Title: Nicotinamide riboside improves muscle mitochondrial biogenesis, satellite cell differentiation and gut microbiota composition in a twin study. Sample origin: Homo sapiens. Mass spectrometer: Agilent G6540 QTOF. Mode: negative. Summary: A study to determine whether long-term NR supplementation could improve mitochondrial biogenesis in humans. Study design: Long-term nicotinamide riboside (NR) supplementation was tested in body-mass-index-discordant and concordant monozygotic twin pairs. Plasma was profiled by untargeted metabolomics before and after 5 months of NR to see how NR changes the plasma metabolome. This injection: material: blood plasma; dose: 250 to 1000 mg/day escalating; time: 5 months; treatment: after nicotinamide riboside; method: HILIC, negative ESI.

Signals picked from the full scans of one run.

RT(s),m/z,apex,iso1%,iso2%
670,983.005,1.3e3,-,-
671,1043.006,1.2e3,-,-
672,1079.007,1.3e3,-,-
673,1199.007,1.2e3,-,-
673,1091.005,1.1e3,-,-
673,1103.007,1.2e3,-,-
674,1169.013,1.2e3,-,-
675,1071.006,1.2e3,-,-
675,1083.006,1.4e3,-,-
675,1011.007,1.4e3,-,-
676,927.004,1.5e3,-,-
676,987.003,1.4e3,-,-
676,1095.005,1.3e3,-,-
676,210.999,1.2e3,-,-
677,1099.008,1.1e3,-,-
678,931.003,1.5e3,-,-
679,1119.006,1.2e3,-,-
680,1065.007,1.2e3,-,-
680,1149.011,1.1e3,-,-
681,917.010,1.3e3,-,-
681,1069.005,1.3e3,-,-
681,1113.007,1.2e3,-,-
681,1115.010,1.2e3,-,-
682,1037.006,1.3e3,-,-
682,1131.007,1.1e3,-,-
683,997.005,1.4e3,-,-
684,937.002,1.5e3,-,-
684,995.005,1.3e3,-,-
684,1181.010,1.2e3,-,-
684,241.009,1.2e3,-,-
684,1159.008,1.1e3,-,-
684,1045.001,1.1e3,-,-
686,288.991,1.4e3,-,-
686,204.991,1.3e3,-,-
686,1003.005,1.4e3,-,-
687,1151.007,1.2e3,-,-
688,1009.005,1.4e3,-,-
688,170.988,1.1e3,-,-
689,1109.008,1.2e3,-,-
689,968.006,1.1e3,-,-
691,222.999,1.5e3,-,-
691,1147.007,1.1e3,-,-
692,234.985,1.3e3,-,-
692,1121.008,1.1e3,-,-
693,1043.011,1.2e3,-,-
693,1073.006,1.2e3,-,-
693,1089.005,1.2e3,-,-
694,1027.003,1.4e3,-,-
694,939.008,1.5e3,-,-
694,979.004,1.4e3,-,-
694,1145.007,1.1e3,-,-
694,1127.008,1.1e3,-,-
696,999.006,1.5e3,-,-
696,1031.005,1.3e3,-,-
697,1067.005,1.2e3,-,-
697,1179.008,1.2e3,-,-
698,270.984,1.3e3,-,-
698,234.985,1.3e3,-,-
699,1125.008,1.1e3,-,-
700,1005.005,1.5e3,-,-
700,1045.004,1.3e3,-,-
700,1015.012,1.2e3,-,-
701,985.005,1.4e3,-,-
702,1165.008,1.1e3,-,-
703,1095.008,1.1e3,-,-
703,1011.002,1.4e3,-,-
703,1029.006,1.3e3,-,-
703,209.004,1.2e3,-,-
704,1085.013,1.2e3,-,-
706,1207.010,1.1e3,-,-
707,1057.005,1.4e3,-,-
707,222.999,1.3e3,-,-
708,206.990,1.3e3,-,-
708,1109.005,1.3e3,-,-
708,1221.012,1.1e3,-,-
708,234.987,1.3e3,-,-
709,1157.007,1.1e3,-,-
710,965.012,1.4e3,-,-
710,1059.006,1.4e3,-,-
711,977.005,1.5e3,-,-
711,1141.016,1.1e3,-,-
713,1139.009,1.1e3,-,-
713,969.000,1.1e3,-,-
713,291.007,1.5e3,-,-
713,211.000,1.1e3,-,-
714,1079.009,1.1e3,-,-
714,1105.007,1.1e3,-,-
716,1021.006,1.4e3,-,-
716,168.991,1.5e3,-,-
716,272.991,1.5e3,-,-
716,985.004,1.1e3,-,-
717,204.991,1.2e3,-,-
717,212.990,1.1e3,-,-
718,1007.005,1.5e3,-,-
718,1027.001,1.3e3,-,-
719,1087.006,1.2e3,-,-
720,1131.000,1.1e3,-,-
720,236.988,1.5e3,-,-
720,1235.009,1.2e3,-,-
723,1207.009,1.1e3,-,-
